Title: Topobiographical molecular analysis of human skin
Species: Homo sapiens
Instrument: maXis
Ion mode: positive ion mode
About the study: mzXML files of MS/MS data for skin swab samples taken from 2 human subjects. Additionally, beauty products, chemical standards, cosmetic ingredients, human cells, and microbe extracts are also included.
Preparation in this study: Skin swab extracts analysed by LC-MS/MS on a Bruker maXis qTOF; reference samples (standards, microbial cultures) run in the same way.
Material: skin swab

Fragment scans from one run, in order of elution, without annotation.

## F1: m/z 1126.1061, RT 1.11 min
| m/z | rel. int. |
|---|---|
| 144.0804 | 115 |
| 146.0594 | 130 |
| 159.0898 | 82 |
| 170.0582 | 61 |
| 188.0705 | 764 |
| 189.0726 | 125 |
| 205.0965 | 999 |
| 206.0975 | 139 |
| 677.9752 | 87 |
| 678.9766 | 52 |
| 789.9972 | 78 |
| 922.0089 | 480 |
| 923.0148 | 134 |
| 924.0419 | 50 |

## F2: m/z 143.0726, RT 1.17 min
| m/z | rel. int. |
|---|---|
| 103.9535 | 164 |
| 114.0438 | 133 |
| 115.0551 | 531 |
| 116.0556 | 133 |
| 117.0567 | 304 |
| 117.0725 | 289 |
| 118.0647 | 328 |
| 127.0570 | 211 |
| 141.1163 | 250 |
| 143.0717 | 999 |

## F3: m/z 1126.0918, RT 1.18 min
| m/z | rel. int. |
|---|---|
| 146.0602 | 130 |
| 188.0704 | 844 |
| 189.0761 | 63 |
| 205.0969 | 999 |
| 206.0992 | 162 |
| 207.0983 | 43 |
| 227.0795 | 46 |
| 243.0566 | 31 |
| 677.9693 | 43 |
| 789.9882 | 37 |
| 922.0106 | 449 |
| 923.0140 | 84 |
| 923.9974 | 39 |
| 924.0327 | 54 |

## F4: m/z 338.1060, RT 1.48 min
| m/z | rel. int. |
|---|---|
| 110.0777 | 282 |
| 127.0524 | 352 |
| 165.0527 | 296 |
| 181.0819 | 310 |
| 183.0995 | 591 |
| 213.0949 | 282 |
| 241.0428 | 282 |
| 269.1085 | 338 |
| 291.9271 | 296 |
| 303.3036 | 324 |
| 318.1660 | 282 |
| 321.1036 | 563 |
| 336.2323 | 282 |
| 338.1094 | 999 |

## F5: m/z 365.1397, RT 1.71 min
| m/z | rel. int. |
|---|---|
| 136.0495 | 65 |
| 183.0724 | 75 |
| 187.1052 | 75 |
| 218.1368 | 71 |
| 221.0920 | 82 |
| 249.1573 | 71 |
| 279.0984 | 78 |
| 294.1634 | 65 |
| 300.0887 | 65 |
| 301.1332 | 65 |
| 322.6859 | 71 |
| 350.1728 | 68 |
| 363.1609 | 469 |
| 365.1355 | 999 |

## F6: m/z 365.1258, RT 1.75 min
| m/z | rel. int. |
|---|---|
| 135.9683 | 308 |
| 207.0638 | 279 |
| 216.1329 | 308 |
| 243.1065 | 264 |
| 249.0537 | 279 |
| 249.1510 | 308 |
| 250.1625 | 323 |
| 265.1411 | 279 |
| 321.8365 | 338 |
| 339.9906 | 294 |
| 341.0105 | 294 |
| 362.1833 | 279 |
| 363.1598 | 999 |

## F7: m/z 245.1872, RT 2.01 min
| m/z | rel. int. |
|---|---|
| 101.0609 | 124 |
| 132.0283 | 124 |
| 132.1022 | 223 |
| 156.1072 | 155 |
| 160.0491 | 186 |
| 175.1200 | 118 |
| 183.0293 | 143 |
| 187.0958 | 999 |
| 193.0919 | 186 |
| 199.1718 | 112 |
| 200.1279 | 149 |
| 225.0919 | 118 |
| 226.0863 | 118 |
| 245.1857 | 310 |

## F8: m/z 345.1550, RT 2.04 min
| m/z | rel. int. |
|---|---|
| 105.0326 | 324 |
| 120.0639 | 135 |
| 123.0447 | 115 |
| 140.0426 | 108 |
| 163.0757 | 682 |
| 164.0779 | 172 |
| 181.0482 | 199 |
| 199.1803 | 192 |
| 227.1782 | 297 |
| 305.8186 | 108 |
| 327.0801 | 101 |
| 328.2235 | 122 |
| 343.1284 | 98 |
| 345.1506 | 999 |

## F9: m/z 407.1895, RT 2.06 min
| m/z | rel. int. |
|---|---|
| 110.0710 | 159 |
| 136.0749 | 59 |
| 137.0623 | 59 |
| 181.0495 | 67 |
| 223.0354 | 67 |
| 261.1000 | 61 |
| 265.1021 | 67 |
| 292.1357 | 73 |
| 335.7184 | 61 |
| 350.1540 | 73 |
| 361.2150 | 64 |
| 382.1645 | 61 |
| 405.1308 | 70 |
| 407.1870 | 999 |

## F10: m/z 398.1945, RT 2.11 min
| m/z | rel. int. |
|---|---|
| 106.0376 | 72 |
| 110.0701 | 159 |
| 119.0457 | 72 |
| 120.0849 | 90 |
| 139.0270 | 83 |
| 147.0273 | 83 |
| 168.0729 | 90 |
| 196.1680 | 72 |
| 223.0742 | 87 |
| 333.1990 | 98 |
| 346.1257 | 72 |
| 371.7198 | 90 |
| 379.1315 | 80 |
| 398.1905 | 999 |

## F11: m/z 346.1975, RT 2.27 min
| m/z | rel. int. |
|---|---|
| 133.0858 | 483 |
| 134.0873 | 117 |
| 163.0750 | 93 |
| 177.1115 | 222 |
| 185.0805 | 201 |
| 187.1057 | 96 |
| 211.0736 | 225 |
| 215.0991 | 174 |
| 221.1403 | 174 |
| 239.1457 | 123 |
| 247.1293 | 117 |
| 327.1994 | 999 |
| 328.2043 | 180 |
| 329.2042 | 111 |

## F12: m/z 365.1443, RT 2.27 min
| m/z | rel. int. |
|---|---|
| 97.0404 | 379 |
| 106.0525 | 396 |
| 120.0826 | 344 |
| 151.0343 | 448 |
| 157.1347 | 999 |
| 185.1248 | 379 |
| 231.1171 | 396 |
| 235.1070 | 379 |
| 243.0999 | 379 |
| 261.1804 | 362 |
| 273.1450 | 413 |
| 286.1540 | 413 |
| 290.8446 | 448 |
| 359.2115 | 413 |

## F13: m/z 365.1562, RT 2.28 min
| m/z | rel. int. |
|---|---|
| 106.0498 | 328 |
| 120.0826 | 287 |
| 145.0163 | 315 |
| 171.1462 | 287 |
| 177.1093 | 301 |
| 195.0944 | 301 |
| 201.1219 | 301 |
| 259.1056 | 356 |
| 281.1047 | 383 |
| 301.1055 | 301 |
| 302.8087 | 315 |
| 307.1906 | 383 |
| 325.1728 | 342 |
| 363.1597 | 999 |

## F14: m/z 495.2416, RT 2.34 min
| m/z | rel. int. |
|---|---|
| 137.0809 | 71 |
| 151.0415 | 74 |
| 211.1259 | 78 |
| 226.1101 | 84 |
| 251.1246 | 284 |
| 252.1274 | 165 |
| 357.1718 | 84 |
| 399.2010 | 81 |
| 454.2117 | 87 |
| 475.2697 | 78 |
| 492.2451 | 191 |
| 492.7363 | 103 |
| 493.2390 | 110 |
| 495.2402 | 999 |

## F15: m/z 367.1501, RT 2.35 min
| m/z | rel. int. |
|---|---|
| 121.0390 | 187 |
| 123.0550 | 88 |
| 129.1112 | 88 |
| 158.0506 | 75 |
| 162.9445 | 75 |
| 183.1106 | 78 |
| 226.1280 | 92 |
| 329.6695 | 82 |
| 335.1066 | 78 |
| 339.1477 | 85 |
| 348.6748 | 82 |
| 349.1799 | 78 |
| 360.2030 | 78 |
| 365.1334 | 999 |

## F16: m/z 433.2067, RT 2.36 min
| m/z | rel. int. |
|---|---|
| 110.0715 | 82 |
| 178.0286 | 78 |
| 195.0999 | 88 |
| 207.1152 | 78 |
| 209.0741 | 85 |
| 219.1097 | 85 |
| 223.0027 | 82 |
| 256.0678 | 88 |
| 361.6913 | 92 |
| 400.0257 | 71 |
| 423.2295 | 95 |
| 428.4153 | 78 |
| 430.4299 | 109 |
| 433.2022 | 999 |

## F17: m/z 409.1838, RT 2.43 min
| m/z | rel. int. |
|---|---|
| 129.1035 | 84 |
| 146.0812 | 59 |
| 185.0926 | 73 |
| 197.0822 | 59 |
| 230.1369 | 61 |
| 251.0862 | 70 |
| 268.0723 | 67 |
| 286.1437 | 61 |
| 307.1382 | 61 |
| 309.0681 | 61 |
| 378.1561 | 61 |
| 391.1443 | 73 |
| 407.1896 | 209 |
| 409.1811 | 999 |

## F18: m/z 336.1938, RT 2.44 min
| m/z | rel. int. |
|---|---|
| 143.0121 | 636 |
| 143.0644 | 969 |
| 143.0906 | 666 |
| 151.0758 | 696 |
| 159.0395 | 818 |
| 171.1115 | 999 |
| 179.0939 | 696 |
| 181.0174 | 636 |
| 185.1386 | 757 |
| 208.0289 | 696 |
| 265.1538 | 999 |
| 301.1468 | 726 |
| 314.6665 | 757 |
| 318.2084 | 696 |

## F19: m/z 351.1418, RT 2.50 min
| m/z | rel. int. |
|---|---|
| 132.1037 | 70 |
| 152.0672 | 74 |
| 153.0839 | 67 |
| 165.0477 | 67 |
| 182.0811 | 123 |
| 216.1037 | 67 |
| 221.0594 | 70 |
| 228.0997 | 67 |
| 234.1265 | 74 |
| 235.1101 | 98 |
| 301.1194 | 67 |
| 335.1884 | 77 |
| 349.1745 | 70 |
| 351.1400 | 999 |

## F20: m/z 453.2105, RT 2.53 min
| m/z | rel. int. |
|---|---|
| 130.0732 | 39 |
| 133.0972 | 39 |
| 146.0548 | 37 |
| 167.0896 | 37 |
| 213.0862 | 41 |
| 217.0340 | 39 |
| 267.1438 | 39 |
| 303.1825 | 44 |
| 306.1043 | 41 |
| 313.0797 | 39 |
| 333.0826 | 44 |
| 451.2168 | 44 |
| 451.4322 | 39 |
| 453.2082 | 999 |

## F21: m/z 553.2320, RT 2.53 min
| m/z | rel. int. |
|---|---|
| 120.0806 | 233 |
| 164.0835 | 58 |
| 166.0865 | 102 |
| 185.1251 | 58 |
| 186.0903 | 82 |
| 221.1007 | 53 |
| 225.1098 | 58 |
| 231.1189 | 60 |
| 277.1189 | 999 |
| 278.1224 | 166 |
| 279.1210 | 84 |
| 325.1727 | 80 |
| 493.0151 | 58 |
| 540.2772 | 60 |

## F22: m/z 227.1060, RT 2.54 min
| m/z | rel. int. |
|---|---|
| 123.0440 | 55 |
| 123.1168 | 55 |
| 146.9669 | 55 |
| 152.0549 | 57 |
| 184.0285 | 89 |
| 188.0527 | 62 |
| 189.0464 | 115 |
| 193.1205 | 135 |
| 195.1152 | 57 |
| 207.0523 | 115 |
| 209.1143 | 69 |
| 225.1089 | 257 |
| 225.1499 | 78 |
| 227.1028 | 999 |

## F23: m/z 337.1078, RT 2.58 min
| m/z | rel. int. |
|---|---|
| 91.0512 | 69 |
| 175.1278 | 58 |
| 212.0514 | 58 |
| 220.0908 | 63 |
| 222.0952 | 55 |
| 235.9980 | 80 |
| 260.0826 | 58 |
| 280.9980 | 77 |
| 295.0403 | 69 |
| 317.3473 | 66 |
| 321.3108 | 69 |
| 334.2448 | 58 |
| 335.2065 | 58 |
| 337.1036 | 999 |

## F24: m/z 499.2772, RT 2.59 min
| m/z | rel. int. |
|---|---|
| 125.0621 | 123 |
| 133.0845 | 197 |
| 137.0593 | 250 |
| 138.0615 | 108 |
| 151.1003 | 136 |
| 155.0689 | 185 |
| 177.1121 | 145 |
| 199.0964 | 108 |
| 217.1093 | 154 |
| 261.1308 | 271 |
| 271.1004 | 117 |
| 297.1048 | 120 |
| 305.1579 | 216 |
| 499.2734 | 999 |

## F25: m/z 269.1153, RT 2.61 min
| m/z | rel. int. |
|---|---|
| 91.0525 | 86 |
| 120.0869 | 93 |
| 147.0537 | 77 |
| 153.0445 | 83 |
| 158.9593 | 83 |
| 166.0555 | 99 |
| 168.0521 | 83 |
| 220.0878 | 90 |
| 225.0948 | 80 |
| 229.0209 | 90 |
| 233.0666 | 93 |
| 247.1008 | 80 |
| 267.1535 | 400 |
| 269.1152 | 999 |

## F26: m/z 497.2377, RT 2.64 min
| m/z | rel. int. |
|---|---|
| 110.0736 | 24 |
| 133.0927 | 23 |
| 185.0792 | 21 |
| 251.0375 | 21 |
| 261.1258 | 21 |
| 267.1537 | 97 |
| 268.1585 | 38 |
| 292.1583 | 23 |
| 323.1647 | 21 |
| 349.1964 | 22 |
| 381.8694 | 21 |
| 455.2719 | 23 |
| 470.2752 | 22 |
| 497.2350 | 999 |

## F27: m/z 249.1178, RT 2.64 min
| m/z | rel. int. |
|---|---|
| 106.0720 | 57 |
| 117.0927 | 51 |
| 121.0410 | 53 |
| 126.0460 | 68 |
| 131.0842 | 57 |
| 145.0155 | 74 |
| 156.0823 | 59 |
| 161.0644 | 51 |
| 181.0346 | 63 |
| 189.0434 | 80 |
| 207.0579 | 59 |
| 209.0656 | 65 |
| 233.0676 | 87 |
| 249.1165 | 999 |

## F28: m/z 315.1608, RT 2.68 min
| m/z | rel. int. |
|---|---|
| 103.0544 | 131 |
| 105.0331 | 160 |
| 108.0505 | 105 |
| 120.0799 | 999 |
| 121.0831 | 253 |
| 133.0621 | 135 |
| 149.0596 | 818 |
| 211.0754 | 333 |
| 225.0897 | 245 |
| 237.0874 | 152 |
| 270.1249 | 135 |
| 279.1353 | 560 |
| 280.1447 | 143 |
| 313.1548 | 139 |

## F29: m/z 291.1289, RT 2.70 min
| m/z | rel. int. |
|---|---|
| 124.1026 | 44 |
| 139.0550 | 47 |
| 145.0149 | 55 |
| 147.0488 | 39 |
| 153.0297 | 41 |
| 159.0445 | 47 |
| 189.0415 | 112 |
| 197.0766 | 41 |
| 207.0539 | 84 |
| 225.0620 | 43 |
| 233.0731 | 74 |
| 251.0864 | 41 |
| 252.1248 | 44 |
| 291.1272 | 999 |

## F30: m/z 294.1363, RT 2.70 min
| m/z | rel. int. |
|---|---|
| 139.0465 | 93 |
| 145.0139 | 85 |
| 186.0840 | 155 |
| 190.0976 | 93 |
| 193.1387 | 81 |
| 209.0482 | 89 |
| 209.0971 | 81 |
| 211.0046 | 81 |
| 219.1064 | 89 |
| 231.1455 | 93 |
| 249.0693 | 85 |
| 291.1275 | 97 |
| 292.1317 | 151 |
| 294.1353 | 999 |

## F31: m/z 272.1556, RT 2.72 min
| m/z | rel. int. |
|---|---|
| 111.0477 | 394 |
| 130.0504 | 355 |
| 144.0792 | 447 |
| 161.0643 | 368 |
| 164.0554 | 342 |
| 183.0749 | 670 |
| 189.0446 | 473 |
| 207.0520 | 578 |
| 213.1152 | 407 |
| 219.1187 | 342 |
| 227.1071 | 565 |
| 231.0515 | 421 |
| 232.1319 | 434 |
| 233.0705 | 999 |

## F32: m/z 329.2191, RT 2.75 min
| m/z | rel. int. |
|---|---|
| 98.9791 | 69 |
| 149.0614 | 257 |
| 177.0484 | 72 |
| 179.1120 | 69 |
| 193.1193 | 69 |
| 247.0932 | 69 |
| 250.1718 | 72 |
| 283.0881 | 72 |
| 286.2783 | 84 |
| 311.1210 | 104 |
| 311.2052 | 81 |
| 312.1938 | 113 |
| 327.0750 | 90 |
| 329.2184 | 999 |

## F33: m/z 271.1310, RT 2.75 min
| m/z | rel. int. |
|---|---|
| 105.0713 | 78 |
| 113.0343 | 75 |
| 161.0668 | 99 |
| 189.0454 | 133 |
| 199.0323 | 75 |
| 233.0682 | 251 |
| 235.1343 | 71 |
| 239.0405 | 78 |
| 247.0901 | 75 |
| 255.1682 | 71 |
| 259.1014 | 92 |
| 262.1193 | 82 |
| 263.1537 | 85 |
| 271.1282 | 999 |

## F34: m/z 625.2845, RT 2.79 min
| m/z | rel. int. |
|---|---|
| 170.0479 | 26 |
| 188.0120 | 28 |
| 189.0466 | 25 |
| 255.0383 | 28 |
| 265.1606 | 43 |
| 317.1953 | 28 |
| 319.1281 | 42 |
| 331.1154 | 27 |
| 342.2049 | 34 |
| 425.9009 | 27 |
| 606.1783 | 31 |
| 619.5709 | 26 |
| 623.2880 | 40 |
| 625.2834 | 999 |

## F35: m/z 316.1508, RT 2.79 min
| m/z | rel. int. |
|---|---|
| 99.0445 | 34 |
| 105.0333 | 54 |
| 149.0606 | 208 |
| 150.0621 | 37 |
| 151.0613 | 43 |
| 177.1105 | 40 |
| 219.0805 | 37 |
| 219.1227 | 43 |
| 297.1719 | 42 |
| 301.1528 | 58 |
| 305.1578 | 154 |
| 306.1569 | 41 |
| 314.1449 | 49 |
| 316.1491 | 999 |

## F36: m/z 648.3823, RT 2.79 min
| m/z | rel. int. |
|---|---|
| 109.0643 | 107 |
| 215.1316 | 99 |
| 243.1404 | 95 |
| 317.0324 | 95 |
| 327.2054 | 122 |
| 337.1001 | 248 |
| 351.1409 | 95 |
| 367.1989 | 118 |
| 401.1323 | 103 |
| 407.1476 | 99 |
| 587.3372 | 107 |
| 631.3513 | 473 |
| 632.3580 | 271 |
| 648.3817 | 999 |

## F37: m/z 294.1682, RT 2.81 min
| m/z | rel. int. |
|---|---|
| 133.0865 | 279 |
| 145.0176 | 363 |
| 177.1128 | 272 |
| 188.1012 | 357 |
| 189.0414 | 727 |
| 205.0932 | 318 |
| 207.0546 | 298 |
| 210.1166 | 285 |
| 232.1261 | 266 |
| 233.0684 | 798 |
| 251.0744 | 337 |
| 277.0966 | 623 |
| 285.1603 | 999 |
| 286.1497 | 415 |

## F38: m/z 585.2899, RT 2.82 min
| m/z | rel. int. |
|---|---|
| 155.0693 | 38 |
| 217.1062 | 29 |
| 249.1161 | 30 |
| 293.1444 | 42 |
| 325.2012 | 28 |
| 402.2395 | 24 |
| 460.1802 | 23 |
| 526.8304 | 23 |
| 537.0988 | 23 |
| 543.2975 | 29 |
| 550.0671 | 22 |
| 583.0050 | 23 |
| 583.2987 | 28 |
| 585.2875 | 999 |

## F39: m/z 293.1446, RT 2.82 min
| m/z | rel. int. |
|---|---|
| 133.0169 | 30 |
| 133.0852 | 42 |
| 166.0880 | 49 |
| 174.0751 | 30 |
| 176.0287 | 32 |
| 188.1073 | 54 |
| 207.0589 | 56 |
| 210.1174 | 29 |
| 233.0701 | 102 |
| 251.0819 | 37 |
| 274.1691 | 71 |
| 277.0962 | 44 |
| 285.1599 | 84 |
| 293.1424 | 999 |

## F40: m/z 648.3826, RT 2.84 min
| m/z | rel. int. |
|---|---|
| 99.0425 | 48 |
| 129.0533 | 38 |
| 133.0845 | 83 |
| 155.0669 | 39 |
| 177.1190 | 49 |
| 181.0515 | 35 |
| 199.0943 | 42 |
| 307.1470 | 42 |
| 337.1053 | 49 |
| 365.1290 | 39 |
| 631.3516 | 415 |
| 632.3583 | 108 |
| 633.3522 | 57 |
| 648.3784 | 999 |

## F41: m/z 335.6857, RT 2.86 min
| m/z | rel. int. |
|---|---|
| 133.0855 | 130 |
| 164.0733 | 68 |
| 177.1107 | 64 |
| 219.1201 | 131 |
| 230.1139 | 113 |
| 251.0791 | 65 |
| 274.1394 | 111 |
| 305.1569 | 77 |
| 316.1800 | 191 |
| 316.6837 | 144 |
| 324.6919 | 89 |
| 327.1712 | 999 |
| 327.6705 | 343 |
| 328.1715 | 90 |

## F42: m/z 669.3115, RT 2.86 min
| m/z | rel. int. |
|---|---|
| 141.0999 | 31 |
| 213.0544 | 29 |
| 241.1262 | 29 |
| 327.1260 | 31 |
| 335.1723 | 36 |
| 359.1926 | 33 |
| 404.7358 | 32 |
| 497.7989 | 29 |
| 499.3660 | 35 |
| 551.2479 | 31 |
| 583.8218 | 29 |
| 588.9684 | 36 |
| 666.1310 | 43 |
| 669.3098 | 999 |

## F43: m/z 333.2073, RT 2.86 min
| m/z | rel. int. |
|---|---|
| 145.0165 | 84 |
| 149.0597 | 235 |
| 208.0975 | 87 |
| 230.1119 | 180 |
| 269.1126 | 84 |
| 277.0975 | 94 |
| 296.1534 | 98 |
| 305.1591 | 94 |
| 313.1415 | 97 |
| 316.1797 | 618 |
| 316.6831 | 111 |
| 324.6915 | 207 |
| 327.1707 | 999 |
| 327.6721 | 229 |

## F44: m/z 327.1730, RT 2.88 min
| m/z | rel. int. |
|---|---|
| 107.0703 | 101 |
| 132.0784 | 20 |
| 133.0848 | 31 |
| 134.0853 | 22 |
| 163.1330 | 999 |
| 164.1374 | 195 |
| 230.1098 | 49 |
| 252.1240 | 42 |
| 274.1450 | 24 |
| 285.2771 | 27 |
| 303.2823 | 23 |
| 316.1869 | 51 |
| 316.6777 | 29 |
| 325.1661 | 22 |

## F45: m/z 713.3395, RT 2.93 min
| m/z | rel. int. |
|---|---|
| 111.0750 | 22 |
| 129.0999 | 30 |
| 205.1001 | 30 |
| 283.1785 | 23 |
| 401.8849 | 25 |
| 451.7195 | 29 |
| 551.0424 | 27 |
| 575.5165 | 36 |
| 627.3444 | 26 |
| 639.2070 | 23 |
| 646.3647 | 25 |
| 646.8972 | 30 |
| 669.3315 | 28 |
| 713.3369 | 999 |

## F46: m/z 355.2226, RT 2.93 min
| m/z | rel. int. |
|---|---|
| 133.0863 | 80 |
| 208.1008 | 61 |
| 230.1122 | 61 |
| 233.0693 | 99 |
| 252.1264 | 81 |
| 274.1377 | 75 |
| 277.0948 | 85 |
| 331.1751 | 69 |
| 338.1928 | 665 |
| 338.6939 | 205 |
| 346.7071 | 216 |
| 347.2069 | 77 |
| 349.1849 | 999 |
| 349.6851 | 207 |

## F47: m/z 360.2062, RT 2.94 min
| m/z | rel. int. |
|---|---|
| 133.0854 | 97 |
| 163.0748 | 165 |
| 208.0990 | 120 |
| 230.1130 | 106 |
| 274.1401 | 104 |
| 296.1525 | 68 |
| 349.1841 | 999 |
| 349.6858 | 492 |
| 350.1890 | 290 |
| 350.6863 | 103 |
| 357.1673 | 68 |
| 357.6672 | 218 |
| 358.1690 | 153 |
| 358.6771 | 65 |

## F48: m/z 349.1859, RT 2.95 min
| m/z | rel. int. |
|---|---|
| 133.0853 | 69 |
| 177.1142 | 42 |
| 185.1146 | 999 |
| 186.1172 | 85 |
| 230.1130 | 53 |
| 252.1296 | 34 |
| 261.1307 | 40 |
| 274.1386 | 61 |
| 318.1684 | 42 |
| 338.1916 | 215 |
| 338.6952 | 130 |
| 339.1945 | 43 |
| 347.2121 | 40 |
| 349.1850 | 318 |

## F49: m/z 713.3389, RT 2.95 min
| m/z | rel. int. |
|---|---|
| 110.0714 | 68 |
| 149.0542 | 68 |
| 182.1050 | 73 |
| 199.0632 | 70 |
| 217.1217 | 65 |
| 225.1633 | 68 |
| 263.0793 | 68 |
| 292.1784 | 76 |
| 295.0503 | 70 |
| 386.2210 | 70 |
| 390.0950 | 65 |
| 553.3547 | 68 |
| 658.3702 | 73 |
| 713.3361 | 999 |

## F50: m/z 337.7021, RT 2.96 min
| m/z | rel. int. |
|---|---|
| 133.0845 | 155 |
| 144.0755 | 109 |
| 166.0904 | 75 |
| 177.1116 | 92 |
| 188.1038 | 138 |
| 210.1156 | 78 |
| 232.1304 | 67 |
| 254.1406 | 109 |
| 276.1541 | 59 |
| 318.1938 | 263 |
| 318.6961 | 78 |
| 329.1862 | 999 |
| 329.6884 | 391 |
| 330.1901 | 113 |

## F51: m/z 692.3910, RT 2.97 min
| m/z | rel. int. |
|---|---|
| 133.0844 | 198 |
| 165.0780 | 166 |
| 172.1070 | 128 |
| 205.0457 | 134 |
| 265.1632 | 139 |
| 312.1055 | 144 |
| 327.1984 | 203 |
| 393.1808 | 187 |
| 586.9427 | 128 |
| 675.3793 | 999 |
| 676.3765 | 326 |
| 677.3825 | 182 |
| 678.3778 | 155 |
| 689.2986 | 182 |

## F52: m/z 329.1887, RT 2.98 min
| m/z | rel. int. |
|---|---|
| 133.0855 | 479 |
| 144.0773 | 287 |
| 166.0904 | 233 |
| 177.1101 | 233 |
| 188.1039 | 396 |
| 199.1266 | 169 |
| 210.1154 | 361 |
| 221.1380 | 236 |
| 232.1267 | 295 |
| 311.1252 | 227 |
| 318.1956 | 562 |
| 318.6966 | 280 |
| 327.2111 | 154 |
| 329.1855 | 999 |

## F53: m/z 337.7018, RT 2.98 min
| m/z | rel. int. |
|---|---|
| 133.0828 | 94 |
| 144.0762 | 103 |
| 177.1110 | 110 |
| 188.1040 | 146 |
| 210.1161 | 169 |
| 232.1282 | 145 |
| 254.1407 | 124 |
| 277.0940 | 97 |
| 318.1952 | 208 |
| 318.6972 | 227 |
| 326.7061 | 111 |
| 329.1867 | 999 |
| 329.6876 | 369 |
| 330.1902 | 89 |

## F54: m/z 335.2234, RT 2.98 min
| m/z | rel. int. |
|---|---|
| 133.0841 | 124 |
| 177.1127 | 75 |
| 210.1155 | 115 |
| 221.1402 | 91 |
| 232.1288 | 148 |
| 233.0723 | 76 |
| 277.0948 | 85 |
| 307.1789 | 76 |
| 318.1960 | 613 |
| 318.6992 | 174 |
| 326.7104 | 210 |
| 327.2039 | 76 |
| 329.1872 | 999 |
| 329.6848 | 229 |

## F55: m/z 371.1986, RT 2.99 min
| m/z | rel. int. |
|---|---|
| 133.0860 | 289 |
| 208.1008 | 145 |
| 230.1139 | 137 |
| 241.1349 | 166 |
| 252.1264 | 261 |
| 263.1495 | 153 |
| 274.1388 | 123 |
| 349.1848 | 141 |
| 360.2071 | 882 |
| 360.7076 | 638 |
| 361.2087 | 146 |
| 368.7163 | 183 |
| 369.2199 | 149 |
| 371.1980 | 999 |

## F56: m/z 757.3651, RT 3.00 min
| m/z | rel. int. |
|---|---|
| 133.0835 | 37 |
| 159.0947 | 33 |
| 200.1560 | 35 |
| 273.1088 | 37 |
| 278.0231 | 50 |
| 467.1629 | 43 |
| 600.1864 | 33 |
| 601.1951 | 33 |
| 631.2596 | 32 |
| 649.9433 | 36 |
| 673.9069 | 32 |
| 695.0141 | 32 |
| 750.7250 | 36 |
| 757.3625 | 999 |

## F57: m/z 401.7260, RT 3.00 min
| m/z | rel. int. |
|---|---|
| 107.0496 | 307 |
| 167.0703 | 648 |
| 202.0621 | 374 |
| 217.0844 | 764 |
| 271.0939 | 413 |
| 272.1515 | 999 |
| 315.0857 | 543 |
| 330.1078 | 523 |
| 331.1163 | 312 |
| 383.1490 | 955 |
| 384.1523 | 327 |
| 393.2105 | 677 |
| 393.7106 | 355 |
| 401.7221 | 303 |

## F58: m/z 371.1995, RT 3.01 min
| m/z | rel. int. |
|---|---|
| 133.0855 | 278 |
| 177.1109 | 212 |
| 219.1212 | 124 |
| 230.1135 | 179 |
| 252.1258 | 128 |
| 263.1486 | 141 |
| 274.1370 | 141 |
| 296.1535 | 156 |
| 360.2064 | 698 |
| 360.7078 | 383 |
| 361.2074 | 134 |
| 368.7197 | 184 |
| 369.2181 | 114 |
| 371.1971 | 999 |

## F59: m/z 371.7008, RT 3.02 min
| m/z | rel. int. |
|---|---|
| 133.0844 | 723 |
| 177.1135 | 260 |
| 185.1150 | 248 |
| 191.1402 | 264 |
| 208.0995 | 268 |
| 230.1118 | 406 |
| 252.1262 | 507 |
| 305.1596 | 260 |
| 347.1687 | 264 |
| 360.2054 | 300 |
| 360.7079 | 987 |
| 361.2083 | 353 |
| 369.2183 | 276 |
| 371.6984 | 999 |

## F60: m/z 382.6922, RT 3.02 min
| m/z | rel. int. |
|---|---|
| 133.0873 | 84 |
| 248.1382 | 351 |
| 252.1256 | 265 |
| 274.1394 | 90 |
| 285.1606 | 90 |
| 350.1889 | 98 |
| 365.1820 | 78 |
| 371.1953 | 648 |
| 371.6989 | 600 |
| 372.2012 | 494 |
| 372.7008 | 86 |
| 380.1887 | 114 |
| 381.1850 | 102 |
| 382.6902 | 999 |

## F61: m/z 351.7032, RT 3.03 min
| m/z | rel. int. |
|---|---|
| 133.0859 | 753 |
| 144.0751 | 476 |
| 166.0896 | 620 |
| 177.1119 | 289 |
| 178.1161 | 197 |
| 188.1020 | 999 |
| 199.1255 | 190 |
| 210.1157 | 765 |
| 232.1287 | 395 |
| 254.1409 | 413 |
| 276.1545 | 167 |
| 340.7100 | 714 |
| 341.2127 | 281 |
| 351.7022 | 458 |

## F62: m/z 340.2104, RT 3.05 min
| m/z | rel. int. |
|---|---|
| 102.0652 | 83 |
| 124.0804 | 135 |
| 133.0863 | 999 |
| 155.0990 | 361 |
| 163.0753 | 202 |
| 177.1127 | 717 |
| 199.1251 | 528 |
| 221.1382 | 704 |
| 243.1488 | 299 |
| 265.1630 | 195 |
| 266.1666 | 89 |
| 287.1761 | 122 |
| 338.1070 | 134 |
| 340.2080 | 603 |

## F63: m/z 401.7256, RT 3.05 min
| m/z | rel. int. |
|---|---|
| 133.0854 | 83 |
| 252.1265 | 47 |
| 274.1373 | 43 |
| 296.1526 | 46 |
| 349.1840 | 44 |
| 382.2183 | 260 |
| 382.7201 | 129 |
| 390.7328 | 180 |
| 391.2333 | 165 |
| 393.2108 | 999 |
| 393.7129 | 300 |
| 394.2139 | 108 |
| 399.2477 | 48 |
| 401.7210 | 165 |

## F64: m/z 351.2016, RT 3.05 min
| m/z | rel. int. |
|---|---|
| 124.0782 | 189 |
| 133.0861 | 244 |
| 144.0771 | 362 |
| 166.0929 | 207 |
| 177.1152 | 225 |
| 188.1028 | 317 |
| 199.1254 | 289 |
| 243.1515 | 174 |
| 254.1437 | 201 |
| 340.2087 | 999 |
| 340.7105 | 393 |
| 348.7183 | 222 |
| 349.2249 | 186 |
| 351.2009 | 652 |

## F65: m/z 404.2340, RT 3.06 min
| m/z | rel. int. |
|---|---|
| 133.0857 | 76 |
| 230.1128 | 50 |
| 252.1265 | 52 |
| 274.1393 | 56 |
| 296.1521 | 85 |
| 347.1650 | 49 |
| 349.1834 | 70 |
| 393.2102 | 999 |
| 393.7125 | 558 |
| 394.2119 | 217 |
| 394.7133 | 52 |
| 401.1925 | 76 |
| 401.7198 | 179 |
| 402.2219 | 177 |

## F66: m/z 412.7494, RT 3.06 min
| m/z | rel. int. |
|---|---|
| 111.0414 | 465 |
| 155.0669 | 561 |
| 208.0955 | 630 |
| 241.1302 | 589 |
| 401.1941 | 643 |
| 401.6971 | 917 |
| 403.1969 | 534 |
| 404.2301 | 986 |
| 404.7311 | 561 |
| 409.6857 | 780 |
| 409.7123 | 561 |
| 410.1808 | 903 |
| 410.6801 | 643 |
| 412.7476 | 999 |

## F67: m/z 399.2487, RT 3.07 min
| m/z | rel. int. |
|---|---|
| 133.0853 | 73 |
| 230.1125 | 39 |
| 349.1830 | 33 |
| 382.2194 | 464 |
| 382.7216 | 158 |
| 383.2205 | 38 |
| 390.7327 | 541 |
| 391.1976 | 33 |
| 391.2335 | 237 |
| 391.7343 | 73 |
| 393.2104 | 999 |
| 393.7122 | 305 |
| 394.2109 | 52 |
| 399.2443 | 79 |

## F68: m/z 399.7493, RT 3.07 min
| m/z | rel. int. |
|---|---|
| 133.0855 | 116 |
| 274.1401 | 64 |
| 296.1529 | 67 |
| 349.1809 | 68 |
| 382.2198 | 448 |
| 382.7199 | 201 |
| 383.2227 | 58 |
| 390.7331 | 669 |
| 391.2344 | 309 |
| 391.7333 | 99 |
| 393.2105 | 999 |
| 393.7128 | 407 |
| 394.2144 | 141 |
| 399.7462 | 56 |

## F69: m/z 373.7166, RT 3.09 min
| m/z | rel. int. |
|---|---|
| 133.0856 | 711 |
| 166.0892 | 706 |
| 177.1126 | 400 |
| 188.1022 | 598 |
| 210.1157 | 447 |
| 221.1378 | 247 |
| 232.1295 | 471 |
| 254.1419 | 390 |
| 276.1546 | 215 |
| 362.2231 | 237 |
| 362.7240 | 999 |
| 363.2268 | 363 |
| 371.2354 | 244 |
| 373.7140 | 905 |

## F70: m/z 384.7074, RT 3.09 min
| m/z | rel. int. |
|---|---|
| 133.0862 | 134 |
| 166.0882 | 77 |
| 177.1119 | 84 |
| 188.1039 | 99 |
| 232.1288 | 137 |
| 285.1604 | 79 |
| 373.2126 | 529 |
| 373.7151 | 549 |
| 374.2165 | 307 |
| 374.7144 | 74 |
| 381.6994 | 76 |
| 382.2202 | 222 |
| 382.7196 | 149 |
| 384.7057 | 999 |

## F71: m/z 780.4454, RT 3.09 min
| m/z | rel. int. |
|---|---|
| 99.0424 | 313 |
| 119.0868 | 183 |
| 177.1145 | 282 |
| 271.0591 | 191 |
| 281.1679 | 198 |
| 451.2208 | 229 |
| 481.2549 | 320 |
| 525.2892 | 244 |
| 570.3245 | 191 |
| 661.8272 | 206 |
| 763.4371 | 999 |
| 764.4319 | 648 |
| 765.4379 | 191 |
| 778.7383 | 358 |

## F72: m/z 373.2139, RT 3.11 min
| m/z | rel. int. |
|---|---|
| 133.0862 | 581 |
| 166.0893 | 228 |
| 177.1116 | 483 |
| 188.1026 | 377 |
| 210.1165 | 216 |
| 221.1383 | 298 |
| 254.1436 | 186 |
| 265.1646 | 209 |
| 362.2213 | 953 |
| 362.7234 | 541 |
| 363.2248 | 199 |
| 370.7356 | 329 |
| 371.2336 | 292 |
| 373.2128 | 999 |

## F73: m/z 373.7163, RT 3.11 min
| m/z | rel. int. |
|---|---|
| 133.0855 | 802 |
| 144.0764 | 496 |
| 166.0880 | 533 |
| 177.1114 | 616 |
| 188.1029 | 696 |
| 210.1154 | 514 |
| 221.1400 | 401 |
| 232.1278 | 636 |
| 276.1532 | 325 |
| 329.1900 | 322 |
| 362.2209 | 378 |
| 362.7245 | 999 |
| 363.2264 | 473 |
| 373.7139 | 560 |

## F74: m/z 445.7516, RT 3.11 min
| m/z | rel. int. |
|---|---|
| 133.0842 | 157 |
| 155.0730 | 135 |
| 177.1124 | 201 |
| 426.2459 | 241 |
| 426.7457 | 132 |
| 434.7571 | 439 |
| 435.2599 | 563 |
| 435.7635 | 161 |
| 437.2339 | 637 |
| 437.7380 | 424 |
| 438.2416 | 194 |
| 443.2672 | 205 |
| 443.7722 | 146 |
| 445.7498 | 999 |

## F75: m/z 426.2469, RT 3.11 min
| m/z | rel. int. |
|---|---|
| 133.0848 | 109 |
| 177.1114 | 84 |
| 230.1144 | 66 |
| 274.1385 | 112 |
| 296.1525 | 83 |
| 393.2136 | 98 |
| 415.2232 | 999 |
| 415.7252 | 814 |
| 416.2253 | 214 |
| 416.7268 | 72 |
| 423.2040 | 82 |
| 423.7346 | 387 |
| 424.2377 | 334 |
| 424.7361 | 137 |

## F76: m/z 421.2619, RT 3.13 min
| m/z | rel. int. |
|---|---|
| 133.0861 | 65 |
| 177.1113 | 40 |
| 274.1394 | 42 |
| 393.2110 | 47 |
| 404.2324 | 326 |
| 404.7339 | 149 |
| 405.2323 | 45 |
| 412.7461 | 761 |
| 413.2476 | 309 |
| 413.7485 | 67 |
| 415.2243 | 999 |
| 415.7252 | 321 |
| 416.2253 | 56 |
| 421.2585 | 195 |

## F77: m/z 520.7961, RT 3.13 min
| m/z | rel. int. |
|---|---|
| 133.0845 | 190 |
| 243.1201 | 130 |
| 305.1562 | 247 |
| 501.2879 | 317 |
| 501.7838 | 297 |
| 502.2919 | 133 |
| 509.8054 | 471 |
| 510.3064 | 289 |
| 512.2795 | 999 |
| 512.7857 | 728 |
| 513.2851 | 328 |
| 518.3181 | 320 |
| 518.8163 | 180 |
| 520.7917 | 671 |

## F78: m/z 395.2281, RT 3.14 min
| m/z | rel. int. |
|---|---|
| 133.0857 | 518 |
| 166.0894 | 297 |
| 177.1119 | 398 |
| 188.1030 | 321 |
| 210.1163 | 257 |
| 221.1374 | 327 |
| 232.1283 | 219 |
| 243.1504 | 212 |
| 254.1423 | 199 |
| 384.2347 | 851 |
| 384.7370 | 523 |
| 392.7477 | 347 |
| 393.2489 | 243 |
| 395.2260 | 999 |

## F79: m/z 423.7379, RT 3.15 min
| m/z | rel. int. |
|---|---|
| 133.0861 | 94 |
| 274.1381 | 135 |
| 404.2289 | 151 |
| 404.7339 | 115 |
| 405.2339 | 96 |
| 412.7455 | 222 |
| 413.2468 | 239 |
| 413.7487 | 93 |
| 415.2236 | 999 |
| 415.7277 | 570 |
| 416.2319 | 135 |
| 416.7279 | 90 |
| 421.2560 | 93 |
| 423.7368 | 374 |

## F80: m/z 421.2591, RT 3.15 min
| m/z | rel. int. |
|---|---|
| 133.0863 | 175 |
| 263.1484 | 109 |
| 395.2247 | 112 |
| 404.2322 | 456 |
| 404.7354 | 147 |
| 405.2377 | 106 |
| 405.7403 | 126 |
| 412.7458 | 729 |
| 413.2484 | 480 |
| 413.7505 | 216 |
| 414.2482 | 106 |
| 415.2212 | 999 |
| 415.7283 | 360 |
| 421.2587 | 186 |

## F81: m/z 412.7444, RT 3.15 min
| m/z | rel. int. |
|---|---|
| 133.0836 | 323 |
| 147.0394 | 206 |
| 251.1256 | 152 |
| 318.1648 | 148 |
| 347.1656 | 214 |
| 382.2208 | 159 |
| 391.2013 | 171 |
| 402.1935 | 159 |
| 403.2141 | 785 |
| 403.7127 | 233 |
| 404.2297 | 999 |
| 404.7294 | 509 |
| 411.1938 | 377 |
| 412.7446 | 606 |

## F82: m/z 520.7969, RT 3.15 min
| m/z | rel. int. |
|---|---|
| 133.0855 | 717 |
| 177.1132 | 358 |
| 371.2320 | 193 |
| 375.1978 | 197 |
| 382.2189 | 327 |
| 393.2083 | 202 |
| 470.7819 | 220 |
| 509.8034 | 246 |
| 510.2992 | 340 |
| 512.2794 | 977 |
| 512.7857 | 546 |
| 513.2836 | 278 |
| 518.3128 | 318 |
| 520.7936 | 999 |

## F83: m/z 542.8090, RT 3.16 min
| m/z | rel. int. |
|---|---|
| 133.0853 | 252 |
| 261.1283 | 142 |
| 305.1537 | 132 |
| 349.1811 | 123 |
| 393.2085 | 162 |
| 523.3026 | 175 |
| 523.8071 | 131 |
| 531.8177 | 394 |
| 532.3203 | 275 |
| 534.2946 | 948 |
| 534.7938 | 589 |
| 540.3306 | 375 |
| 540.8320 | 143 |
| 542.8055 | 999 |

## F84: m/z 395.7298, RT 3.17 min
| m/z | rel. int. |
|---|---|
| 133.0861 | 755 |
| 166.0892 | 610 |
| 177.1124 | 423 |
| 188.1040 | 999 |
| 199.1250 | 408 |
| 210.1159 | 381 |
| 221.1370 | 461 |
| 232.1297 | 591 |
| 254.1420 | 560 |
| 276.1530 | 309 |
| 384.2356 | 637 |
| 384.7361 | 873 |
| 393.2489 | 690 |
| 395.7279 | 926 |

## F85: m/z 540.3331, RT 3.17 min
| m/z | rel. int. |
|---|---|
| 133.0863 | 99 |
| 177.1143 | 136 |
| 261.1333 | 117 |
| 349.1822 | 104 |
| 520.2698 | 103 |
| 523.3009 | 264 |
| 523.8060 | 106 |
| 531.8174 | 522 |
| 532.3194 | 395 |
| 532.8194 | 177 |
| 534.2934 | 999 |
| 534.7985 | 657 |
| 535.2964 | 205 |
| 540.3316 | 301 |

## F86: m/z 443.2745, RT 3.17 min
| m/z | rel. int. |
|---|---|
| 133.0862 | 117 |
| 274.1379 | 50 |
| 318.1632 | 59 |
| 391.1912 | 51 |
| 426.2448 | 363 |
| 426.7478 | 137 |
| 434.7591 | 784 |
| 435.2198 | 57 |
| 435.2597 | 335 |
| 435.7617 | 70 |
| 437.2366 | 999 |
| 437.7384 | 319 |
| 438.2404 | 83 |
| 443.2715 | 263 |

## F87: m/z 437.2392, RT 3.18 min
| m/z | rel. int. |
|---|---|
| 133.0854 | 321 |
| 177.1122 | 119 |
| 252.1270 | 134 |
| 263.1478 | 78 |
| 274.1402 | 84 |
| 285.1626 | 78 |
| 296.1532 | 103 |
| 318.1652 | 91 |
| 426.2455 | 510 |
| 426.7482 | 242 |
| 427.2490 | 123 |
| 434.7588 | 331 |
| 435.2595 | 340 |
| 437.2369 | 999 |

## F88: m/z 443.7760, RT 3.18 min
| m/z | rel. int. |
|---|---|
| 133.0848 | 106 |
| 177.1120 | 85 |
| 296.1555 | 70 |
| 391.1933 | 67 |
| 426.2455 | 274 |
| 426.7484 | 142 |
| 434.7585 | 706 |
| 435.2195 | 51 |
| 435.2610 | 356 |
| 435.7618 | 112 |
| 437.2366 | 999 |
| 437.7381 | 400 |
| 438.2375 | 108 |
| 443.7729 | 157 |

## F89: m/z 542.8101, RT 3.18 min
| m/z | rel. int. |
|---|---|
| 133.0866 | 216 |
| 155.0701 | 137 |
| 393.2090 | 133 |
| 523.3075 | 177 |
| 523.8012 | 136 |
| 531.8159 | 379 |
| 532.3192 | 223 |
| 532.8174 | 143 |
| 534.2932 | 607 |
| 534.7955 | 424 |
| 535.2955 | 145 |
| 540.3320 | 302 |
| 540.8286 | 233 |
| 542.8069 | 999 |

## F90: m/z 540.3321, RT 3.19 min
| m/z | rel. int. |
|---|---|
| 133.0850 | 139 |
| 261.1302 | 119 |
| 349.1847 | 144 |
| 393.2105 | 175 |
| 437.2351 | 222 |
| 481.2620 | 168 |
| 523.2975 | 168 |
| 531.8170 | 999 |
| 532.3161 | 541 |
| 532.8199 | 224 |
| 534.2946 | 831 |
| 534.7952 | 750 |
| 535.3000 | 234 |
| 540.3307 | 331 |

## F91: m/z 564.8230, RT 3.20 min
| m/z | rel. int. |
|---|---|
| 133.0871 | 261 |
| 261.1299 | 120 |
| 349.1829 | 114 |
| 545.3161 | 170 |
| 553.8310 | 918 |
| 554.3292 | 360 |
| 554.8342 | 150 |
| 556.3070 | 999 |
| 556.8095 | 523 |
| 557.3102 | 169 |
| 557.8132 | 113 |
| 562.3439 | 463 |
| 562.8456 | 336 |
| 564.8174 | 987 |
